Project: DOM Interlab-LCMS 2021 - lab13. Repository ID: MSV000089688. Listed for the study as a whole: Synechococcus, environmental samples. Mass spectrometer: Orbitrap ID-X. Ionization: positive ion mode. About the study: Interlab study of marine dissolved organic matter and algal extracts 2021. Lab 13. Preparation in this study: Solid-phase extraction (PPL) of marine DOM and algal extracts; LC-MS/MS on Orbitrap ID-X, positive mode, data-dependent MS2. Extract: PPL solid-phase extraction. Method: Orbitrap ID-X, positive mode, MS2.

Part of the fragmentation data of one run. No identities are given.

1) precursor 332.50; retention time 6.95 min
332.55|100, 169.25|41, 332.52|31, 237.35|31, 297.43|28, 255.38|28, 332.59|28, 149.21|27, 167.27|26, 265.37|24, 111.15|23, 283.40|22, 315.46|21, 191.30|20, 209.32|19, 219.32|18, 127.16|9

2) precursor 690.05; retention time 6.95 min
690.05|100, 615.98|18, 220.35|11, 190.31|11, 616.98|7, 689.98|5, 248.37|4, 173.54|2, 107.19|2, 146.85|1, 95.14|1, 673.88|1, 151.23|1, 545.71|1, 153.21|1, 513.65|1, 170.29|1, 165.25|1

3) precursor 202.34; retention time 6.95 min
170.29|100, 125.22|48, 97.20|44, 55.11|37, 107.19|32, 83.17|24, 135.21|20, 153.24|19, 142.26|16, 124.24|12, 79.13|10, 67.12|8, 81.15|8, 93.16|6, 152.26|5, 69.14|4, 69.10|4, 55.07|4

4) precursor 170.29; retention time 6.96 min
55.11|100, 97.20|60, 83.17|58, 107.19|55, 125.22|53, 170.29|44, 79.13|40, 124.24|36, 142.26|27, 135.21|24, 67.12|21, 57.13|20, 81.15|17, 152.26|17, 55.07|13, 93.16|13, 153.24|13, 69.10|7

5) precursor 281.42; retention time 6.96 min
281.47|100, 249.41|32, 111.15|29, 203.31|20, 281.42|19, 263.39|17, 221.30|17, 222.33|17, 221.34|16, 235.37|15, 189.30|14, 175.29|14, 161.26|13, 249.36|13, 189.28|13, 175.25|12, 189.24|8

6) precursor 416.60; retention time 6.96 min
245.35|100, 155.22|46, 381.53|28, 195.26|26, 227.32|23, 399.56|22, 137.20|21, 167.24|16, 213.29|16, 349.47|15, 367.50|14, 363.50|12, 303.42|12, 416.66|11, 111.15|11, 381.50|10, 321.45|10, 177.23|5

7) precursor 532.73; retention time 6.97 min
117.17|100, 532.82|49, 173.54|38, 497.66|33, 465.60|26, 89.15|24, 405.52|24, 263.19|21, 161.24|20, 498.66|19, 437.58|19, 532.78|16, 465.64|15, 359.47|15, 497.69|15, 483.63|14, 447.61|14, 479.67|13

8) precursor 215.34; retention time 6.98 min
165.25|100, 133.23|92, 137.23|83, 151.26|82, 99.14|66, 179.28|58, 79.13|49, 119.20|43, 123.20|29, 109.21|29, 105.17|21, 197.31|18, 215.34|18, 91.14|17, 183.28|17, 107.19|17, 55.07|4, 85.11|4

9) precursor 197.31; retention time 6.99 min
121.18|100, 137.23|79, 165.25|70, 123.20|51, 119.20|26, 133.23|23, 179.28|21, 95.18|20, 79.13|19, 93.16|19, 151.26|16, 91.14|16, 105.17|14, 197.31|14, 81.15|13, 95.14|13, 85.11|12, 55.07|8

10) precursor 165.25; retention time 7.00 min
121.18|100, 165.25|52, 123.20|37, 137.23|36, 95.14|23, 91.14|21, 119.20|20, 93.16|20, 55.07|16, 79.13|16, 95.18|11, 105.17|11, 147.23|10, 67.12|10, 81.15|10, 165.27|8, 81.11|6, 109.17|6

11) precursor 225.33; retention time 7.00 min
193.28|100, 165.25|49, 115.15|47, 225.34|42, 137.20|36, 165.22|28, 151.23|21, 225.42|20, 123.20|20, 119.20|19, 93.16|18, 147.23|17, 109.17|15, 55.07|15, 179.28|14, 105.17|13, 87.13|13, 225.37|12

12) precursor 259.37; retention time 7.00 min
193.28|100, 115.15|98, 165.25|48, 225.34|48, 228.35|32, 104.17|25, 113.17|23, 169.25|23, 211.31|20, 200.33|18, 243.36|17, 69.14|15, 123.20|12, 129.22|12, 109.17|12, 55.07|12, 143.21|11, 87.13|11

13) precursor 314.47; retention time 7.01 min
314.52|100, 149.21|42, 279.40|35, 265.37|34, 297.43|33, 219.32|33, 237.35|30, 247.34|27, 205.29|26, 251.38|24, 314.56|22, 177.27|21, 191.30|21, 314.47|18, 119.20|16, 104.17|15, 177.23|10

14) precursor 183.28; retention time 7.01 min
99.14|100, 123.20|90, 183.37|53, 165.25|47, 79.13|35, 95.18|33, 137.23|31, 71.12|29, 151.23|28, 183.28|24, 109.17|20, 105.17|19, 119.20|16, 173.54|16, 81.15|13, 67.12|12, 114.08|12, 123.17|6

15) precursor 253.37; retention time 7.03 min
253.37|100, 161.23|41, 221.31|23, 193.29|17, 194.30|15, 193.28|7, 133.21|7, 189.25|6, 147.20|5, 253.44|5, 173.54|3, 175.25|3, 134.22|3, 147.23|3, 105.17|3, 133.20|3, 189.24|2, 123.17|1

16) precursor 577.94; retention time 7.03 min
89.15|100, 133.22|69, 177.29|32, 173.54|17, 87.13|17, 73.10|17, 117.17|16, 221.36|13, 577.85|13, 577.81|10, 199.32|10, 543.71|9, 577.77|9, 80.13|8, 173.55|8, 577.89|8, 102.17|7, 560.73|7

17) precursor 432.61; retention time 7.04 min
397.54|100, 337.46|68, 365.49|66, 383.51|65, 432.67|56, 319.43|47, 379.51|43, 305.40|42, 432.70|42, 415.57|35, 351.49|35, 323.43|34, 291.41|33, 277.38|32, 259.35|31, 347.46|30, 369.52|26, 355.49|23

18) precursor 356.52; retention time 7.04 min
339.48|100, 321.45|91, 307.42|79, 356.58|75, 261.37|73, 279.40|63, 289.39|63, 293.43|53, 324.47|47, 247.34|43, 356.52|43, 233.35|43, 201.29|42, 219.32|41, 265.37|39, 215.32|37

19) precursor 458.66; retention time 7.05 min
423.58|100, 391.53|70, 409.56|60, 405.56|52, 441.61|51, 345.48|47, 363.50|43, 423.55|35, 331.45|33, 373.50|32, 377.53|32, 409.52|31, 349.47|29, 363.47|28, 458.65|27, 423.62|27, 441.58|26, 458.71|23

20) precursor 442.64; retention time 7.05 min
407.57|100, 407.54|81, 425.60|64, 375.52|57, 393.51|56, 389.55|54, 393.54|52, 347.46|45, 347.49|45, 425.57|43, 329.46|40, 365.49|38, 379.51|38, 375.48|36, 357.49|32, 361.52|32

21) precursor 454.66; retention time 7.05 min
419.59|100, 437.61|74, 405.56|58, 454.66|57, 359.51|52, 387.53|50, 405.52|48, 437.58|47, 419.55|46, 454.62|45, 341.48|42, 401.56|38, 377.50|35, 327.45|34, 387.49|33, 373.53|33, 391.53|32, 454.69|31

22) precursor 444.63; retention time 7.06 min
409.56|100, 395.53|70, 377.50|66, 427.58|61, 349.47|59, 331.45|42, 367.50|40, 409.59|40, 317.42|35, 391.53|35, 381.53|33, 363.50|29, 359.47|28, 335.44|28, 289.39|27, 303.42|27, 444.75|24, 444.68|21

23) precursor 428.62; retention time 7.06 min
393.54|100, 411.57|71, 379.51|68, 361.49|59, 333.46|53, 315.44|40, 375.52|38, 428.62|34, 347.49|33, 319.43|33, 301.41|33, 393.51|33, 351.49|32, 379.48|29, 287.41|29, 365.52|29, 319.40|12

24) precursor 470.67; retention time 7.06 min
435.60|100, 403.54|58, 375.52|55, 453.63|54, 421.57|51, 417.57|39, 357.49|39, 389.55|37, 435.63|37, 407.57|31, 343.46|30, 436.60|28, 389.51|27, 315.44|27, 470.67|27, 435.56|27, 417.60|26, 453.66|18

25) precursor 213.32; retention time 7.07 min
153.24|100, 125.22|76, 107.19|52, 213.41|40, 135.21|32, 55.07|29, 121.22|29, 93.16|29, 181.27|26, 173.54|23, 79.13|20, 81.15|16, 163.24|15, 97.16|12, 163.27|11, 119.20|11, 95.18|11, 85.11|10

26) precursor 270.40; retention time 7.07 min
124.20|100, 238.34|27, 210.32|25, 252.37|24, 210.28|15, 270.40|13, 178.26|12, 150.24|12, 193.28|9, 196.29|9, 270.45|9, 270.49|9, 238.31|8, 221.30|7, 151.23|7, 179.25|7, 178.23|5, 170.21|4

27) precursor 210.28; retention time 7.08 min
154.20|100, 210.28|32, 196.25|24, 106.17|6, 168.23|2

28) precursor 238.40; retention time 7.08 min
182.28|100, 238.40|55, 126.19|11, 75.13|2, 57.10|2, 197.31|2, 238.35|2

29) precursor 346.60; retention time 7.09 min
158.27|100, 176.30|71, 346.60|50, 140.25|48, 123.20|22, 328.57|21, 95.18|20, 346.58|20, 141.23|19, 98.19|16, 81.15|15, 346.55|12, 315.41|11, 297.39|11, 311.42|10, 251.34|10

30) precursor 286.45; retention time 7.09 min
104.17|100, 165.25|95, 137.23|53, 286.45|31, 254.39|21, 139.21|20, 268.42|15, 109.21|14, 95.18|12, 240.40|11, 256.21|11, 286.50|11, 286.46|8, 226.37|7, 183.28|6, 269.41|6, 251.38|5, 69.10|5

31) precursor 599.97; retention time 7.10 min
89.15|100, 133.22|83, 565.75|33, 177.29|29, 533.69|29, 173.54|28, 173.55|26, 487.64|24, 87.13|21, 221.36|21, 505.67|20, 317.38|18, 565.79|18, 582.80|16, 529.73|16, 533.73|16, 515.67|16, 505.64|15

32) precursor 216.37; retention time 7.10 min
181.30|100, 123.20|42, 121.22|32, 163.27|30, 135.25|18, 216.39|13, 199.33|8, 93.16|8, 95.18|7, 153.28|6, 145.25|6, 198.35|5, 107.19|5, 119.20|4, 81.15|4, 105.17|4

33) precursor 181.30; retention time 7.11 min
121.22|100, 123.20|95, 163.27|49, 181.30|49, 93.16|48, 95.18|23, 135.25|21, 107.19|16, 79.13|16, 119.20|15, 105.17|12, 67.12|10, 145.25|9, 81.15|9, 71.12|9, 95.14|9, 117.09|8, 140.13|5

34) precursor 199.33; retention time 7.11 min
121.22|100, 123.20|87, 181.30|77, 163.27|60, 93.16|39, 135.25|38, 95.18|30, 107.19|25, 139.18|22, 74.17|21, 111.15|20, 83.13|17, 81.15|16, 139.21|16, 79.13|15, 139.25|15, 153.28|14, 167.20|11

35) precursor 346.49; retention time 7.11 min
158.27|100, 346.60|68, 176.30|58, 140.25|40, 346.58|38, 346.54|31, 328.57|25, 123.20|20, 95.18|19, 141.23|16, 311.46|15, 297.39|13, 98.19|13, 251.34|13, 60.10|13, 269.37|13

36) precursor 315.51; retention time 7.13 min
315.51|100, 143.16|13, 95.18|13, 189.35|12, 249.36|12, 109.21|10, 81.15|10, 119.20|9, 105.17|9, 69.14|8, 267.39|7, 97.20|7, 119.13|6, 83.17|6, 165.25|5, 107.19|5, 231.33|5, 131.15|5

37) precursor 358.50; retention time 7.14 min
358.59|100, 323.47|81, 291.41|59, 309.40|57, 341.50|53, 341.46|51, 263.39|50, 263.35|50, 309.44|46, 281.38|45, 358.61|43, 358.56|42, 323.43|42, 245.36|39, 235.33|37, 173.54|37, 231.29|20

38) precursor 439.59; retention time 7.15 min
405.56|100, 331.50|88, 299.45|85, 423.58|75, 187.32|73, 155.26|58, 345.48|51, 391.53|48, 373.50|41, 327.45|38, 359.51|36, 377.53|35, 422.60|34, 361.49|34, 387.53|33, 173.29|33, 127.16|28, 439.68|21

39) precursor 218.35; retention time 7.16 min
152.23|100, 124.21|60, 184.29|35, 123.20|21, 151.23|15, 202.32|14, 96.18|13, 106.18|12, 95.18|7, 105.17|7, 188.29|6, 81.15|6, 170.26|5, 82.15|5, 134.20|5, 159.27|5

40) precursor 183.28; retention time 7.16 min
123.20|100, 151.23|45, 95.18|31, 105.17|25, 79.13|11, 67.12|7, 81.15|5, 133.20|4, 93.16|2, 183.28|2, 95.14|2

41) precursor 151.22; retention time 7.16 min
123.20|100, 105.17|31, 95.18|22, 67.12|16, 151.23|12, 79.13|11, 81.15|9, 93.16|5, 95.14|4, 55.11|4, 91.14|4, 133.20|3

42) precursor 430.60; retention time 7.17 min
397.54|100, 365.49|82, 383.51|73, 337.46|70, 305.40|47, 319.43|44, 415.57|41, 379.51|38, 369.52|37, 277.38|35, 355.49|35, 351.49|34, 347.46|32, 259.35|32, 323.43|31, 291.41|30

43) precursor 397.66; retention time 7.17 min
397.66|100, 279.52|50, 297.55|26, 379.64|12, 381.53|11, 280.52|8, 363.50|8, 298.55|5, 303.42|4, 349.47|4, 335.48|4, 363.54|4, 380.55|4, 317.45|4, 331.45|3, 173.54|3, 231.33|3

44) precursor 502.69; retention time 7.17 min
467.65|100, 467.62|95, 435.56|80, 435.60|80, 453.59|70, 421.57|64, 407.54|63, 453.62|62, 449.63|62, 485.65|54, 389.51|54, 439.60|53, 417.57|53, 173.54|53, 468.62|50, 449.59|47, 389.55|46, 502.78|46

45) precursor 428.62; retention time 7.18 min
395.56|100, 395.53|90, 335.44|85, 381.50|78, 363.50|68, 363.47|67, 413.55|60, 317.45|58, 377.53|56, 381.53|56, 353.47|55, 413.59|55, 335.48|52, 367.50|50, 303.42|46, 321.42|41, 331.41|19

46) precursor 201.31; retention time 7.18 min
124.21|100, 152.23|89, 96.18|28, 123.20|27, 106.18|24, 95.18|12, 82.15|11, 151.23|11, 81.15|9, 184.29|9, 80.14|8, 105.17|7, 134.20|7, 79.13|6, 67.12|4, 170.29|3

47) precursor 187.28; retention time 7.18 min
123.20|100, 95.18|73, 81.15|47, 79.13|28, 151.23|24, 105.17|19, 141.23|15, 169.25|12, 109.17|12, 67.12|10, 137.20|10, 187.30|9, 88.11|8, 187.28|7, 173.54|5, 55.11|5, 187.31|4, 55.07|4

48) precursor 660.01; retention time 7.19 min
660.01|100, 585.94|21, 176.28|11, 659.92|7, 586.94|6, 497.64|4, 625.84|4, 575.79|4, 593.78|4, 221.30|3, 173.54|3, 579.74|3, 307.44|3, 487.61|3, 607.80|3, 519.70|3, 611.80|3, 146.84|3

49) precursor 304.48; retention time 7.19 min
304.53|100, 176.27|58, 144.21|56, 304.59|54, 251.38|49, 111.19|46, 191.30|45, 116.19|42, 286.45|33, 237.35|30, 304.49|27, 219.32|26, 84.13|23, 217.32|22, 158.24|21, 177.27|19

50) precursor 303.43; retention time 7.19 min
216.32|100, 184.26|86, 156.24|18, 130.19|15, 303.43|13, 303.51|12, 202.29|10, 88.13|10, 286.39|9, 176.27|8, 254.33|8, 243.35|8, 144.21|7, 111.19|6, 217.32|6, 160.23|6

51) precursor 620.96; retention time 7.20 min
117.17|100, 620.96|37, 89.15|13, 133.22|13, 161.24|10, 571.76|6, 118.18|4, 95.14|4, 167.24|4, 109.17|4, 620.91|4, 507.65|4, 87.13|4, 163.24|4, 127.20|3, 175.25|3, 173.55|3, 177.27|3

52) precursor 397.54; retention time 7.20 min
397.66|100, 279.52|46, 297.55|22, 379.64|15, 381.53|14, 363.50|13, 303.42|8, 335.48|7, 349.47|7, 319.43|6, 317.45|5, 366.48|5, 380.55|5, 259.35|5, 273.38|5, 321.45|5, 231.33|5, 365.41|5

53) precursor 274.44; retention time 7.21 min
165.25|100, 168.27|73, 274.49|66, 200.33|52, 167.24|49, 109.17|46, 239.36|44, 225.34|43, 274.45|33, 107.16|28, 207.31|25, 179.28|25, 140.25|24, 173.54|21, 274.42|18, 153.21|16

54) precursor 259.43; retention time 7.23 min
147.26|100, 81.15|80, 165.29|50, 105.17|36, 119.20|28, 123.24|27, 63.09|25, 121.22|24, 67.12|20, 91.14|17, 95.18|16, 107.19|14, 93.16|13, 79.13|10, 69.14|9, 55.11|7, 97.16|6, 69.10|2

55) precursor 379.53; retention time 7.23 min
379.53|100, 291.42|48, 351.50|22, 259.36|15, 273.39|13, 250.33|9, 241.34|9, 319.45|9, 292.43|8, 217.31|8, 232.31|7, 245.34|7, 305.42|7, 363.50|6, 320.43|6, 249.37|6

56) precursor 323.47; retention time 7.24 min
264.38|100, 203.31|33, 292.41|30, 231.33|27, 217.34|27, 323.47|26, 217.30|24, 189.28|24, 245.36|24, 161.26|23, 291.41|21, 263.39|21, 263.35|21, 305.44|20, 185.28|19, 203.27|19, 231.29|11

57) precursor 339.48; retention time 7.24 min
310.44|100, 325.45|56, 264.39|54, 231.33|48, 263.39|44, 203.31|44, 205.29|43, 208.30|42, 279.40|39, 263.35|39, 177.27|38, 247.34|37, 189.28|36, 265.37|36, 235.33|35, 293.39|35, 231.29|23, 277.35|21

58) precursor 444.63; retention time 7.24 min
409.56|100, 395.53|78, 377.50|65, 427.58|60, 349.47|59, 409.59|39, 331.45|36, 363.50|33, 444.72|32, 381.53|32, 367.50|31, 335.44|29, 289.39|29, 317.42|29, 391.53|29, 303.42|27, 363.47|25, 444.68|19

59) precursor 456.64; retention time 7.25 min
421.57|100, 407.54|77, 421.60|71, 439.60|71, 361.49|57, 389.51|54, 393.54|42, 343.46|41, 379.51|38, 389.54|37, 375.52|37, 329.43|36, 439.63|35, 403.57|35, 347.46|31, 456.64|30, 456.70|14

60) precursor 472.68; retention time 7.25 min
437.61|100, 437.58|82, 405.56|67, 423.55|60, 423.58|55, 405.52|53, 419.59|51, 377.50|50, 359.50|49, 377.53|44, 455.64|41, 455.61|38, 395.53|38, 391.53|38, 345.48|37, 359.47|37, 472.74|25, 437.65|23

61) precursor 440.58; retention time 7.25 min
103.14|100, 113.14|56, 163.22|41, 243.29|22, 131.16|15, 293.38|11, 405.56|9, 261.32|9, 423.58|8, 391.53|5, 373.50|5, 71.08|5, 440.63|4, 345.48|4, 363.50|4, 405.59|3, 359.51|3, 104.15|3

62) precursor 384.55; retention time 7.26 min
367.50|100, 349.47|99, 335.44|96, 349.51|82, 307.42|76, 289.39|74, 321.45|68, 384.55|62, 367.54|60, 261.37|60, 247.34|59, 229.31|56, 275.36|55, 317.42|55, 352.49|49, 317.45|45

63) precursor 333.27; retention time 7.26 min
302.20|100, 333.54|22, 221.20|18, 223.20|13, 227.33|11, 333.51|11, 273.38|10, 273.42|10, 333.46|10, 199.26|9, 333.55|9, 287.41|9, 333.27|8, 245.36|8, 213.30|8, 255.35|8, 315.47|8, 241.32|8

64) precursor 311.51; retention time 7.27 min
311.51|100, 109.21|18, 237.40|13, 233.35|13, 107.19|12, 173.27|12, 161.26|10, 280.40|10, 191.30|10, 95.18|9, 219.32|9, 252.37|9, 191.26|9, 121.22|8, 205.29|8, 177.27|8, 135.18|5, 87.11|5

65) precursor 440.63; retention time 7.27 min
103.14|100, 113.14|60, 163.22|41, 423.59|22, 243.29|20, 405.56|18, 131.16|17, 391.53|15, 345.48|12, 373.50|11, 440.63|11, 293.38|10, 377.53|8, 408.57|8, 261.32|7, 387.53|7, 285.40|7, 327.45|6

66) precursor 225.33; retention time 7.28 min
165.25|100, 207.31|51, 147.23|42, 225.34|40, 189.28|37, 161.26|31, 179.28|27, 119.20|22, 225.33|21, 95.14|21, 193.28|18, 137.23|18, 105.17|16, 225.42|14, 109.17|14, 123.20|13, 55.07|10, 123.17|5

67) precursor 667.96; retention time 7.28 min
667.96|100, 623.93|43, 624.93|20, 412.60|10, 615.86|7, 633.85|6, 523.68|6, 146.85|6, 601.75|6, 488.72|5, 636.87|5, 95.14|5, 147.23|5, 245.32|5, 587.76|4, 583.76|4, 555.74|4, 173.54|4

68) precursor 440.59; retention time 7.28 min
103.14|100, 113.14|52, 163.22|37, 423.59|24, 405.56|22, 243.29|20, 391.53|19, 131.16|16, 440.63|14, 173.54|13, 345.48|11, 373.50|11, 363.50|11, 377.53|9, 261.32|9, 293.38|9, 405.59|8, 423.55|8

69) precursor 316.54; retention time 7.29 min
316.54|100, 229.41|17, 214.37|9, 230.41|2

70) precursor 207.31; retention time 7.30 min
193.24|100, 175.21|91, 179.28|79, 207.31|63, 89.15|34, 109.17|30, 147.23|20, 57.13|19, 119.20|17, 161.26|17, 207.27|16, 105.17|16, 165.25|14, 207.34|13, 91.14|13, 189.28|13, 147.19|12, 55.07|12

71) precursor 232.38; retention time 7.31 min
129.22|100, 155.26|50, 101.20|26, 215.34|26, 97.16|25, 69.14|19, 157.24|14, 113.21|11, 95.18|8, 197.31|5, 165.25|3

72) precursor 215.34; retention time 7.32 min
129.22|100, 133.23|76, 215.34|53, 97.16|52, 69.14|47, 101.20|41, 151.26|41, 155.26|34, 109.21|28, 91.14|23, 113.21|20, 161.26|19, 197.31|17, 95.18|17, 105.17|15, 67.12|15, 55.07|5

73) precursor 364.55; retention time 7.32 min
364.55|100, 364.61|23, 347.49|10, 287.41|9, 364.50|7, 364.57|7, 273.38|6, 305.40|6, 245.36|6, 333.46|6, 227.33|5, 315.44|5, 364.65|5, 259.35|5, 189.28|5, 241.36|5, 231.29|3

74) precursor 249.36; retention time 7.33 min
249.45|100, 189.28|41, 249.36|28, 161.26|23, 189.24|18, 119.20|15, 175.25|15, 161.22|14, 249.40|14, 203.31|14, 204.34|12, 217.30|11, 231.33|11, 147.23|11, 143.23|11, 91.14|11, 105.17|10, 217.27|8
